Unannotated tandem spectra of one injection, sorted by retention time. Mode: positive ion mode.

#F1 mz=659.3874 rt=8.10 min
mz, int
139.1215, 57
188.1044, 42
269.1513, 76
333.1417, 42
353.2029, 100
354.2141, 40
417.2724, 58
465.3347, 59
599.4366, 81
600.4426, 75

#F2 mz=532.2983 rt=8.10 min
mz, int
140.1445, 54
143.0085, 32
144.0850, 36
188.0062, 35
193.0108, 37
230.0043, 45
413.2839, 35
495.2954, 100
511.3754, 44
529.4064, 54

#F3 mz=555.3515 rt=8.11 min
mz, int
163.1218, 37
206.1441, 38
207.0365, 40
252.1187, 40
275.1061, 69
303.1608, 39
391.2750, 56
443.2919, 59
446.7628, 40
553.3734, 100

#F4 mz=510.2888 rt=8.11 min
mz, int
116.0568, 37
118.0873, 42
122.0953, 100
123.1000, 41
172.1287, 63
199.0907, 38
382.8239, 48
444.2006, 49
503.6552, 42
508.5777, 97

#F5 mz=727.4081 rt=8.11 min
mz, int
226.9562, 37
337.1055, 42
343.1977, 47
361.2095, 100
388.2506, 75
413.2676, 42
477.3283, 82
554.3657, 40
725.3740, 42
725.4724, 37

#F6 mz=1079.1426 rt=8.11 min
mz, int
161.0872, 18
259.1665, 22
286.0023, 15
301.1509, 17
356.0788, 16
413.2594, 24
458.2903, 17
605.8955, 18
1077.2645, 100
1077.3801, 19

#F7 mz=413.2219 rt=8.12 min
mz, int
126.0613, 16
155.0302, 15
169.0228, 17
171.0067, 28
172.0086, 16
189.0146, 93
190.0149, 29
301.1409, 100
302.1436, 23
303.1539, 16

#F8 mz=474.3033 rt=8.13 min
mz, int
116.0534, 84
137.0076, 26
171.0623, 15
172.1140, 100
241.8546, 16
249.0630, 31
284.0201, 18
305.1345, 21
360.2154, 43
362.2259, 56

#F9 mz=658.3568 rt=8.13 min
mz, int
201.1268, 30
228.1382, 57
246.1480, 53
274.1437, 49
292.1526, 68
310.1647, 26
314.1341, 25
426.2622, 28
598.4065, 100
599.4285, 28

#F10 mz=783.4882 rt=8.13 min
mz, int
116.0761, 8
301.1410, 16
391.2801, 48
392.2826, 27
393.2972, 69
394.2955, 16
413.2648, 100
414.2682, 30
764.7555, 10
781.5121, 8

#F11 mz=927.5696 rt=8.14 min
mz, int
226.9482, 6
371.1570, 7
413.2700, 6
414.2696, 8
435.7519, 7
474.3512, 6
537.3945, 100
538.3981, 20
539.4003, 26
924.0161, 10

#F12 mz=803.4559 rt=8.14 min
mz, int
171.0069, 2
189.0154, 7
301.1404, 21
302.1436, 4
413.2659, 100
414.2681, 27
415.2720, 5

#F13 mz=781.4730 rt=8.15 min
mz, int
189.0162, 3
279.1523, 4
301.1409, 17
302.1407, 5
391.2815, 68
392.2846, 22
393.2892, 3
413.2643, 100
414.2674, 23
415.2692, 5

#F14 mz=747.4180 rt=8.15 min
mz, int
161.0954, 36
205.0862, 59
226.9487, 34
251.0913, 100
336.1821, 30
463.2325, 44
575.3571, 52
744.4604, 58
744.5388, 32
745.4823, 83

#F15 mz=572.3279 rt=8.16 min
mz, int
175.1096, 18
202.1206, 64
248.1260, 100
266.1397, 41
288.1205, 22
400.2457, 33
460.2667, 56
461.2668, 17
512.3699, 37
513.3752, 16

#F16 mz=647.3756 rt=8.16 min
mz, int
167.0698, 46
195.0648, 52
213.0715, 100
235.1320, 44
337.8570, 39
535.3547, 44
537.3370, 35
562.3977, 39
590.4402, 38
645.4327, 64

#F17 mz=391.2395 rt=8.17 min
mz, int
121.0288, 8
129.9814, 5
149.0235, 100
150.0270, 13
158.0579, 5
179.1785, 5
279.1593, 11
308.1046, 5
326.1486, 5
389.2245, 6

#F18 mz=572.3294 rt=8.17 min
mz, int
175.1093, 37
202.1216, 67
220.1323, 37
230.1161, 30
248.1262, 100
266.1377, 46
317.1719, 30
400.2440, 50
460.2642, 62
512.3693, 53

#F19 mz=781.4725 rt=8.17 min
mz, int
142.8597, 5
189.0147, 8
279.1552, 11
301.1425, 8
302.1416, 7
391.2813, 90
392.2839, 25
413.2660, 100
414.2691, 49
779.5867, 8

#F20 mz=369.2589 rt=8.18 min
mz, int
98.8988, 11
99.0445, 86
101.0498, 9
109.0336, 7
127.0395, 100
128.0405, 10
129.0483, 8
265.7207, 9
284.9700, 8
285.0136, 10

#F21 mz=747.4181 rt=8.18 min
mz, int
205.0853, 52
223.0984, 28
233.0835, 58
251.0903, 100
269.0996, 39
391.2842, 28
576.3609, 29
685.4719, 32
687.4775, 41
745.5563, 29

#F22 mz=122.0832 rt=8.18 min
mz, int
106.0433, 24
106.0653, 100
107.0742, 58
108.0736, 34
108.8570, 7

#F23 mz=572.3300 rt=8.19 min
mz, int
175.1131, 33
202.1226, 100
220.1331, 32
248.1276, 100
266.1380, 43
288.1202, 28
400.2438, 61
460.2667, 76
461.2701, 25
512.3709, 48

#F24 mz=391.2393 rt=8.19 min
mz, int
121.0249, 25
121.0928, 23
146.9561, 22
149.0235, 100
150.0238, 23
222.1025, 23
279.1558, 34
320.0283, 21
389.2363, 20
389.3133, 27

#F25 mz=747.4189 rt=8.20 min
mz, int
205.0857, 73
206.0849, 27
233.0808, 30
251.0896, 100
463.2257, 28
575.3453, 30
685.4717, 36
687.4737, 44
688.4855, 44
745.5028, 40

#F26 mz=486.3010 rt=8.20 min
mz, int
148.0631, 13
185.1195, 13
202.1236, 14
230.1160, 13
260.8737, 14
262.1013, 22
263.1157, 13
346.8265, 14
374.2275, 100
375.2321, 64

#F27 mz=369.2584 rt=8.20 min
mz, int
99.0448, 38
109.8831, 31
127.0406, 100
128.0443, 38
163.0125, 31
190.8383, 38
282.9913, 35
286.8847, 41
307.1482, 36
339.0725, 33

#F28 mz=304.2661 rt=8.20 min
mz, int
107.9350, 26
155.9931, 30
193.8633, 28
206.0869, 27
212.2359, 100
213.2380, 30
222.0965, 41
275.1457, 28
276.1667, 28
287.1646, 28

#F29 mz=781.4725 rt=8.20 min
mz, int
199.0767, 39
218.9227, 40
301.1509, 54
391.2825, 100
392.2831, 66
393.2844, 66
413.2632, 68
414.2722, 62
777.5687, 50
779.5757, 40

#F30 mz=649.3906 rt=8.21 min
mz, int
107.9702, 21
213.0764, 38
436.2660, 23
440.1748, 21
535.3212, 44
537.3304, 23
589.4305, 31
590.4406, 22
629.4372, 19
647.4475, 100

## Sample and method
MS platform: maXis
Study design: Spectral library of NIH Natural Product Library compounds, each acquired as a single pure compound at 10 µM in methanol by LC-MS/MS. There is no biological comparison; the runs serve as reference spectra.
Sample: material: natural product library compound MLS000736497; method: Bruker maXis qTOF, positive ESI, C18 reversed phase LC-MS/MS; run type: standard
Title: NIH Natural Products Library
